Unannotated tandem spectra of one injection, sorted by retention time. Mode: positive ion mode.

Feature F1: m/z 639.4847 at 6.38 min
over 30%: m/z 639.487 / 357.232 / 339.219
10 to 30%: m/z 622.357 / 519.083 / 476.256 / 415.336 / 375.236 / 341.306 / 340.221 / 337.113 / 321.207 / 314.303 / 204.031 / 177.058
up to 10%: m/z 339.181 / 289.155 / 133.087

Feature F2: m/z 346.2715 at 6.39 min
over 30%: m/z 346.270
10 to 30%: m/z 331.304
up to 10%: m/z 344.370 / 344.292 / 326.268 / 325.651 / 287.971 / 223.171 / 219.014 / 210.965 / 192.122 / 184.071 / 179.139 / 167.048 / 151.045 / 149.128 / 85.103 / 76.036

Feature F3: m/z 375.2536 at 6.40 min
over 30%: m/z 375.249
up to 10%: m/z 373.316 / 369.355 / 357.287 / 356.378 / 355.188 / 342.012 / 341.122 / 334.206 / 331.028 / 197.993 / 192.953 / 170.079 / 155.108 / 153.126 / 125.130 / 125.091 / 83.086

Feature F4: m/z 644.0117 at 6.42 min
over 30%: m/z 644.009
10 to 30%: m/z 317.063 / 220.039
up to 10%: m/z 626.355 / 598.970 / 454.166 / 438.260 / 438.160 / 369.154 / 351.059 / 341.308 / 287.947 / 281.152 / 281.039 / 245.136 / 240.975 / 230.991 / 188.097

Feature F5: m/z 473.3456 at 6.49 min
over 30%: m/z 473.344
10 to 30%: m/z 433.217
up to 10%: m/z 471.390 / 442.984 / 395.175 / 384.303 / 375.141 / 329.264 / 309.186 / 299.270 / 297.300 / 284.089 / 267.284 / 251.044 / 240.055 / 173.019 / 136.930 / 109.097

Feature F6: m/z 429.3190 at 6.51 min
over 30%: m/z 429.320
10 to 30%: m/z 267.272
up to 10%: m/z 427.350 / 427.308 / 421.718 / 410.254 / 376.272 / 312.301 / 251.194 / 226.064 / 195.099 / 177.114 / 174.078 / 173.020 / 97.027 / 90.974 / 85.100 / 85.029

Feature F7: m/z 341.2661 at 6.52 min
over 30%: m/z 341.265
10 to 30%: m/z 339.111
up to 10%: m/z 338.021 / 337.105 / 324.326 / 322.204 / 242.098 / 212.952 / 212.006 / 209.074 / 187.120 / 172.953 / 164.078 / 158.025 / 151.146 / 125.078 / 77.011 / 75.044

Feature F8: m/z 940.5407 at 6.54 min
over 30%: m/z 940.540 / 694.514 / 569.373 / 513.862 / 377.184 / 377.134 / 232.127 / 231.122 / 213.113 / 129.052 / 85.027
10 to 30%: m/z 574.332 / 486.364 / 278.924 / 276.020 / 231.092 / 111.044 / 87.036

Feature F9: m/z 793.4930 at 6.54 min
over 30%: m/z 793.486
10 to 30%: m/z 791.151 / 790.590 / 747.489 / 311.224 / 231.118 / 184.072 / 168.095 / 145.083
up to 10%: m/z 790.073 / 789.553 / 742.489 / 632.416 / 376.024 / 288.996 / 215.868 / 204.085 / 85.101

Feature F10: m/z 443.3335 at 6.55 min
over 30%: m/z 443.335 / 165.089
10 to 30%: m/z 441.251 / 207.185 / 201.146
up to 10%: m/z 379.433 / 356.210 / 341.227 / 281.027 / 259.231 / 253.930 / 253.142 / 249.112 / 247.188 / 197.036 / 173.022 / 132.100 / 111.119

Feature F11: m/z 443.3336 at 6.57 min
over 30%: m/z 443.335
up to 10%: m/z 427.371 / 415.915 / 414.662 / 406.330 / 389.229 / 371.174 / 368.996 / 363.684 / 276.898 / 233.190 / 213.169 / 205.125 / 191.180 / 181.082 / 177.031 / 165.056 / 159.116

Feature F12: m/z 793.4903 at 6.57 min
over 30%: m/z 793.494
10 to 30%: m/z 747.483
up to 10%: m/z 775.504 / 748.493 / 746.959 / 652.057 / 649.210 / 542.256 / 538.274 / 480.286 / 352.899 / 341.303 / 302.170 / 289.997 / 234.181 / 229.153 / 195.046 / 168.038

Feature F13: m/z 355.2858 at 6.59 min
over 30%: m/z 355.284
10 to 30%: m/z 331.305
up to 10%: m/z 353.259 / 317.089 / 313.192 / 313.153 / 310.314 / 306.934 / 296.946 / 268.261 / 261.034 / 260.989 / 244.971 / 183.106 / 164.927 / 121.066 / 113.078 / 111.078

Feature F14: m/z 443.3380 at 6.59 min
over 30%: m/z 443.336
10 to 30%: m/z 353.065
up to 10%: m/z 441.827 / 401.267 / 397.297 / 388.338 / 375.933 / 355.891 / 305.900 / 270.249 / 268.302 / 243.073 / 227.179 / 206.825 / 125.134 / 122.072 / 97.099 / 85.026

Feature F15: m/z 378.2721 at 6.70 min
over 30%: m/z 378.270
10 to 30%: m/z 107.069 / 85.104
up to 10%: m/z 360.218 / 359.346 / 347.073 / 333.289 / 293.287 / 289.242 / 207.052 / 199.145 / 186.906 / 172.063 / 163.090 / 133.082 / 123.077 / 99.071 / 89.060

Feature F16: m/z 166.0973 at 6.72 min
over 30%: m/z 166.099 / 124.086
10 to 30%: m/z 151.011 / 125.069
up to 10%: m/z 150.064 / 148.092 / 123.090 / 116.993 / 111.042 / 108.004 / 85.038 / 84.960

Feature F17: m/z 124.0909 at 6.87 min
over 30%: m/z 115.963 / 84.049 / 83.062 / 81.045

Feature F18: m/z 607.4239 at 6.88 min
over 30%: m/z 165.089
10 to 30%: m/z 431.384 / 166.094
up to 10%: m/z 604.402 / 570.322 / 535.276 / 484.239 / 459.041 / 380.948 / 365.144 / 310.104 / 303.071 / 276.096 / 274.890 / 219.208 / 214.117 / 167.094 / 141.019

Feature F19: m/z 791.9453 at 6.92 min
over 30%: m/z 204.086
10 to 30%: m/z 788.688 / 582.358 / 570.226 / 528.191 / 366.137 / 186.078 / 184.073 / 169.037 / 168.072 / 168.038 / 144.067 / 126.054
up to 10%: m/z 668.205 / 526.491 / 313.189 / 276.153 / 130.102

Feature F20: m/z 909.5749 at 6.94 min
over 30%: m/z 909.572
10 to 30%: m/z 907.640 / 905.631 / 863.578 / 293.221 / 274.994
up to 10%: m/z 906.632 / 896.463 / 851.327 / 806.567 / 778.269 / 764.372 / 747.221 / 700.559 / 294.215 / 221.031 / 187.059 / 104.109

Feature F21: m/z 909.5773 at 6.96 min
over 30%: m/z 909.574
10 to 30%: m/z 863.572
up to 10%: m/z 905.599 / 864.574 / 862.721 / 821.896 / 806.557 / 635.290 / 530.617 / 521.256 / 386.154 / 384.305 / 380.356 / 348.126 / 266.134 / 181.030 / 87.041 / 86.098

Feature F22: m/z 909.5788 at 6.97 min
over 30%: m/z 909.570
10 to 30%: m/z 905.625 / 863.572 / 805.515
up to 10%: m/z 906.589 / 864.548 / 808.561 / 783.482 / 721.424 / 697.210 / 636.343 / 595.279 / 459.249 / 346.974 / 274.044 / 208.050 / 143.102 / 87.045

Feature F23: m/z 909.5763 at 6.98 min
over 30%: m/z 909.573
10 to 30%: m/z 863.571
up to 10%: m/z 907.522 / 906.632 / 905.622 / 866.326 / 864.556 / 579.301 / 563.148 / 513.240 / 456.318 / 431.835 / 420.271 / 330.152 / 317.066 / 280.271 / 199.979 / 89.048

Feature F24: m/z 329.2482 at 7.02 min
over 30%: m/z 329.244
10 to 30%: m/z 311.235 / 293.229 / 259.150 / 215.176 / 163.154 / 159.115 / 135.117 / 132.089 / 131.086 / 119.085 / 117.068 / 117.037
up to 10%: m/z 248.184 / 241.160 / 188.159 / 169.100 / 149.054

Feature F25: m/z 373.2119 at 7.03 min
over 30%: m/z 373.211
10 to 30%: m/z 371.278 / 331.256
up to 10%: m/z 357.317 / 348.019 / 326.248 / 314.196 / 308.979 / 280.144 / 273.233 / 247.934 / 213.093 / 203.105 / 201.127 / 182.188 / 175.116 / 158.964 / 138.991

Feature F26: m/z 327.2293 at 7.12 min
over 30%: m/z 327.231
10 to 30%: m/z 325.264 / 325.174 / 282.293
up to 10%: m/z 311.312 / 239.216 / 211.048 / 207.902 / 207.091 / 197.075 / 187.143 / 181.086 / 163.143 / 159.115 / 134.995 / 95.017 / 85.098 / 77.005

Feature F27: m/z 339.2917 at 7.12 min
over 30%: m/z 337.102
10 to 30%: m/z 339.294
up to 10%: m/z 337.253 / 337.168 / 289.175 / 282.135 / 252.077 / 251.124 / 234.097 / 206.180 / 196.143 / 193.122 / 187.940 / 184.066 / 176.111 / 169.088 / 137.129 / 109.095

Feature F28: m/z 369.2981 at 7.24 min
over 30%: m/z 369.297
10 to 30%: m/z 331.164 / 181.086
up to 10%: m/z 343.862 / 315.182 / 293.130 / 267.104 / 263.130 / 253.931 / 238.117 / 205.193 / 178.838 / 173.133 / 147.014 / 135.115 / 132.014 / 106.049 / 85.078

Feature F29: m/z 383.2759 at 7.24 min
over 30%: m/z 383.274
10 to 30%: m/z 204.952 / 95.046
up to 10%: m/z 381.324 / 381.255 / 348.150 / 331.270 / 325.216 / 262.123 / 252.014 / 249.034 / 211.110 / 211.037 / 183.064 / 182.085 / 128.108 / 95.088 / 80.948

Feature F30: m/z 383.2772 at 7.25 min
over 30%: m/z 383.279
10 to 30%: m/z 381.339 / 325.210
up to 10%: m/z 381.249 / 371.760 / 364.278 / 331.132 / 326.181 / 283.284 / 219.216 / 202.181 / 183.103 / 166.092 / 151.082 / 145.097 / 131.069 / 123.114 / 95.083

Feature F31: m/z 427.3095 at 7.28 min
over 30%: m/z 427.305
10 to 30%: m/z 425.284 / 262.948 / 90.975 / 85.027
up to 10%: m/z 425.361 / 425.317 / 423.836 / 398.047 / 369.229 / 326.252 / 316.960 / 312.305 / 290.947 / 229.209 / 220.920 / 184.113 / 101.065

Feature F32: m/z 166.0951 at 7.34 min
over 30%: m/z 166.097 / 124.088
10 to 30%: m/z 148.089 / 125.070
up to 10%: m/z 149.025 / 125.090 / 123.093 / 120.082 / 107.058 / 84.045 / 81.043

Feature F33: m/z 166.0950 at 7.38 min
over 30%: m/z 124.086
10 to 30%: m/z 148.092 / 125.091
up to 10%: m/z 161.101 / 151.116 / 150.060 / 149.135 / 149.085 / 125.069 / 123.091 / 120.079 / 107.065 / 84.960 / 84.042

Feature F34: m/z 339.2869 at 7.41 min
over 30%: m/z 339.289 / 337.105
10 to 30%: m/z 337.071
up to 10%: m/z 337.272 / 337.196 / 334.996 / 319.305 / 279.148 / 263.241 / 235.802 / 184.081 / 181.084 / 176.209 / 163.147 / 126.069 / 123.040 / 121.102

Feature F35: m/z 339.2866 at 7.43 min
over 30%: m/z 339.288 / 337.105
up to 10%: m/z 337.275 / 337.234 / 336.282 / 321.311 / 293.264 / 227.125 / 186.080 / 177.098 / 174.067 / 168.072 / 157.114 / 137.081 / 133.100 / 111.115 / 97.063 / 89.060

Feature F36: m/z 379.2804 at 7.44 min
over 30%: m/z 379.286
10 to 30%: m/z 263.961
up to 10%: m/z 362.328 / 361.317 / 334.303 / 318.269 / 263.119 / 237.151 / 203.157 / 202.063 / 200.991 / 163.109 / 151.100 / 135.116 / 135.091 / 122.058 / 115.958 / 115.072

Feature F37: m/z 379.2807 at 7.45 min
over 30%: m/z 379.284
10 to 30%: m/z 350.303
up to 10%: m/z 361.325 / 361.294 / 319.265 / 292.989 / 278.290 / 237.225 / 214.101 / 195.098 / 193.127 / 189.160 / 163.125 / 151.076 / 149.133 / 136.075 / 135.097 / 133.104

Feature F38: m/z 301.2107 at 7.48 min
over 30%: m/z 301.212
10 to 30%: m/z 258.249 / 240.241
up to 10%: m/z 281.174 / 276.252 / 271.161 / 259.269 / 257.242 / 233.021 / 201.105 / 157.158 / 131.058 / 126.099 / 109.062 / 104.077 / 99.117 / 95.087 / 89.059

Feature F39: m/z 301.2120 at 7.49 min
over 30%: m/z 301.211
10 to 30%: m/z 276.259 / 258.251
up to 10%: m/z 281.250 / 275.261 / 257.244 / 240.241 / 240.197 / 232.998 / 222.237 / 209.064 / 162.911 / 141.125 / 126.137 / 125.081 / 123.110 / 118.083 / 96.092

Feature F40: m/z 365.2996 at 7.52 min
over 30%: m/z 365.303
10 to 30%: m/z 363.300
up to 10%: m/z 363.377 / 363.132 / 361.135 / 349.146 / 323.256 / 298.995 / 278.177 / 263.092 / 252.881 / 240.156 / 196.866 / 169.060 / 146.100 / 143.072 / 138.078 / 81.071

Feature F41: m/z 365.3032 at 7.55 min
over 30%: m/z 365.307
10 to 30%: m/z 363.294
up to 10%: m/z 363.139 / 358.350 / 357.212 / 347.304 / 323.147 / 320.301 / 305.143 / 267.127 / 266.268 / 231.006 / 177.082 / 172.084 / 169.015 / 141.059 / 135.089 / 82.944

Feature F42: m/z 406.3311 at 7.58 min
over 30%: m/z 406.327
up to 10%: m/z 404.308 / 385.211 / 361.304 / 360.324 / 357.229 / 349.280 / 321.153 / 303.236 / 263.157 / 234.039 / 233.021 / 227.181 / 221.155 / 137.098 / 97.064 / 90.975 / 82.935

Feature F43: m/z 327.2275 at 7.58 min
over 30%: m/z 327.227
10 to 30%: m/z 310.310 / 111.082
up to 10%: m/z 265.276 / 265.253 / 248.247 / 207.128 / 197.081 / 192.180 / 177.160 / 168.033 / 150.138 / 149.136 / 123.040 / 116.080 / 100.115 / 84.087 / 83.086

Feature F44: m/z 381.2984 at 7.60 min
over 30%: m/z 381.298 / 379.330 / 361.320
10 to 30%: m/z 169.097
up to 10%: m/z 362.321 / 359.182 / 357.198 / 349.311 / 348.746 / 324.159 / 323.140 / 199.029 / 168.998 / 151.086 / 144.996 / 137.079 / 120.060 / 97.100

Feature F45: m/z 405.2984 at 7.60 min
over 30%: m/z 405.298 / 360.322
10 to 30%: m/z 339.224
up to 10%: m/z 403.319 / 403.181 / 385.002 / 365.183 / 358.235 / 357.243 / 353.048 / 350.921 / 340.216 / 337.118 / 331.161 / 303.227 / 302.150 / 208.084 / 183.976

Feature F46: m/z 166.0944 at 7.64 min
over 30%: m/z 166.098 / 124.086
10 to 30%: m/z 125.072
up to 10%: m/z 148.090 / 126.072 / 123.856 / 123.065 / 107.057 / 85.037 / 83.059

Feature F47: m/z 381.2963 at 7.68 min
over 30%: m/z 381.299
up to 10%: m/z 379.331 / 379.296 / 379.180 / 344.220 / 327.167 / 322.164 / 307.182 / 295.095 / 294.285 / 288.036 / 255.117 / 201.028 / 173.048 / 159.975 / 150.981 / 123.056 / 111.078

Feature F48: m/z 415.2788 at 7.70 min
over 30%: m/z 191.104 / 151.076
10 to 30%: m/z 338.298 / 151.048
up to 10%: m/z 413.331 / 358.978 / 322.303 / 300.055 / 291.222 / 227.121 / 209.063 / 167.176 / 149.131 / 146.081 / 123.040 / 95.083 / 83.077 / 82.073

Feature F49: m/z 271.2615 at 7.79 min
over 30%: m/z 269.306 / 231.124 / 230.136 / 214.118 / 189.115 / 188.079 / 163.146 / 153.130 / 151.089 / 145.098 / 121.099 / 89.056

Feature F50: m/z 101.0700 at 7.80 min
over 30%: m/z 101.071
10 to 30%: m/z 89.004

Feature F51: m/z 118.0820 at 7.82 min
over 30%: m/z 118.086
10 to 30%: m/z 118.121
up to 10%: m/z 118.052 / 117.957 / 117.886

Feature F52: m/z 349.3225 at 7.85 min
over 30%: m/z 349.323
10 to 30%: m/z 331.312 / 153.101
up to 10%: m/z 347.336 / 347.300 / 347.207 / 334.387 / 332.320 / 320.291 / 291.176 / 288.108 / 227.983 / 172.101 / 151.095 / 150.886 / 136.099 / 121.077 / 81.064

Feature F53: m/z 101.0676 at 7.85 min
over 30%: m/z 101.071
10 to 30%: m/z 83.086

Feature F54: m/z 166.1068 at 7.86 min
over 30%: m/z 124.085
up to 10%: m/z 148.072 / 126.072 / 125.094 / 108.044 / 107.048 / 93.008

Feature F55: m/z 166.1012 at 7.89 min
over 30%: m/z 166.097 / 124.087
10 to 30%: m/z 148.087
up to 10%: m/z 151.008 / 150.025 / 149.100 / 125.965 / 125.072 / 123.094 / 123.017 / 107.063

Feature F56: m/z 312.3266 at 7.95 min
over 30%: m/z 312.328
10 to 30%: m/z 149.060
up to 10%: m/z 310.337 / 295.181 / 283.962 / 270.742 / 270.281 / 268.838 / 265.174 / 261.864 / 185.075 / 178.973 / 127.113 / 125.020 / 105.036 / 100.119 / 97.091 / 95.077

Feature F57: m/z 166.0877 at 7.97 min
over 30%: m/z 124.086
10 to 30%: m/z 148.084 / 125.088 / 84.046
up to 10%: m/z 139.057 / 125.072 / 123.074 / 121.081 / 107.057 / 107.046 / 107.021

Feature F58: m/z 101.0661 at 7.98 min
over 30%: m/z 99.007 / 88.997 / 83.083

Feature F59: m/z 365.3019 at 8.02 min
over 30%: m/z 365.303 / 363.342 / 140.069 / 121.032 / 90.978
10 to 30%: m/z 363.302 / 363.214 / 363.186 / 307.159 / 307.096 / 188.149 / 169.030 / 161.133 / 158.964 / 157.081 / 132.988 / 128.951 / 123.075

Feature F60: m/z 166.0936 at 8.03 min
over 30%: m/z 166.097 / 124.086
10 to 30%: m/z 125.072
up to 10%: m/z 149.083 / 148.085 / 122.083 / 107.060 / 82.023 / 81.044

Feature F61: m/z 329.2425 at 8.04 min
over 30%: m/z 329.245
10 to 30%: m/z 327.339 / 149.063
up to 10%: m/z 327.091 / 326.299 / 287.290 / 286.276 / 269.143 / 261.262 / 255.124 / 216.913 / 207.123 / 197.080 / 165.145 / 161.101 / 152.079 / 148.087 / 89.056

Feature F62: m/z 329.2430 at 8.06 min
over 30%: m/z 329.239
10 to 30%: m/z 286.292 / 208.131 / 165.166 / 149.059 / 137.056 / 124.089 / 95.048 / 93.030 / 89.052
up to 10%: m/z 327.220 / 313.174 / 287.301 / 270.035 / 229.061 / 187.108 / 125.099 / 97.056

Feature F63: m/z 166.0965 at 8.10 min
over 30%: m/z 166.097 / 124.087
up to 10%: m/z 150.068 / 148.093 / 148.074 / 126.083 / 125.072 / 123.092 / 121.007 / 107.045 / 89.056 / 81.040 / 75.045

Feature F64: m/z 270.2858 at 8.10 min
over 30%: m/z 234.047 / 231.127 / 230.115 / 215.174 / 213.050 / 184.857 / 85.102

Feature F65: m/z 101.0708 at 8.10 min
over 30%: m/z 101.070
10 to 30%: m/z 100.113 / 100.074

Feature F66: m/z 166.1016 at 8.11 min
over 30%: m/z 124.086
10 to 30%: m/z 125.088 / 125.072
up to 10%: m/z 149.084 / 148.085 / 135.036 / 124.163 / 123.087 / 122.082 / 116.914 / 97.050 / 84.043

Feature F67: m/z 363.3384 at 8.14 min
over 30%: m/z 363.340
10 to 30%: m/z 226.954 / 158.961
up to 10%: m/z 361.394 / 348.308 / 346.323 / 345.292 / 335.304 / 333.324 / 243.130 / 234.209 / 193.072 / 191.068 / 137.130 / 136.010 / 135.093 / 134.088 / 121.080

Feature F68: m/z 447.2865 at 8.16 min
over 30%: m/z 447.289 / 187.039
10 to 30%: m/z 445.239 / 188.040
up to 10%: m/z 445.211 / 444.349 / 443.740 / 433.218 / 389.181 / 332.098 / 276.163 / 264.927 / 259.065 / 222.983 / 173.078 / 163.000 / 135.038 / 125.061

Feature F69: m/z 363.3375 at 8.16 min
over 30%: m/z 363.338
10 to 30%: m/z 158.965
up to 10%: m/z 346.332 / 333.322 / 326.160 / 320.152 / 244.028 / 235.213 / 216.869 / 174.042 / 166.104 / 163.900 / 154.109 / 153.110 / 149.020 / 135.097 / 115.080 / 90.977

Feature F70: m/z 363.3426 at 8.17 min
over 30%: m/z 363.339
10 to 30%: m/z 153.102 / 123.043 / 90.977
up to 10%: m/z 361.288 / 361.198 / 361.168 / 347.313 / 345.294 / 317.093 / 279.162 / 236.102 / 226.954 / 226.922 / 158.964 / 133.100 / 132.994 / 102.065

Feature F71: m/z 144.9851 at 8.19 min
over 30%: m/z 121.965
10 to 30%: m/z 104.046 / 85.038
up to 10%: m/z 131.961 / 123.962 / 122.962

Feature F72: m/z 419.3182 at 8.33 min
over 30%: m/z 181.051 / 163.039
10 to 30%: m/z 182.053
up to 10%: m/z 417.218 / 416.395 / 365.238 / 332.839 / 308.862 / 291.164 / 249.975 / 183.061 / 165.049 / 164.041 / 164.016 / 145.030 / 135.043 / 135.027 / 105.071

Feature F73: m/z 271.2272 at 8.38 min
over 30%: m/z 230.139 / 204.101 / 149.071
10 to 30%: m/z 255.124 / 253.114 / 244.171 / 231.135 / 229.108 / 201.164 / 172.089 / 124.084 / 98.071 / 93.074

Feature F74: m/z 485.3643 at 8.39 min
over 30%: m/z 485.366
10 to 30%: m/z 483.302 / 383.183 / 123.081
up to 10%: m/z 483.334 / 465.289 / 417.087 / 416.969 / 357.227 / 316.960 / 260.109 / 245.840 / 245.226 / 224.109 / 190.901 / 186.113 / 144.077 / 140.067

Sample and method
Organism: Homo sapiens
Mass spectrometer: impact
Study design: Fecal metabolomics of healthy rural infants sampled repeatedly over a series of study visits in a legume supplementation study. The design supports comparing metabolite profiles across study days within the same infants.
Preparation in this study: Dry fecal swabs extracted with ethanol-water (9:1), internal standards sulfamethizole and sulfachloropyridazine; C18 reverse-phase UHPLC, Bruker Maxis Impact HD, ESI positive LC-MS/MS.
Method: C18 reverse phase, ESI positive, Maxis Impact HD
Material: feces
Time: day 12
Extract: ethanol-water (9:1)
Clinical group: healthy
Study: Malawi Legume Study
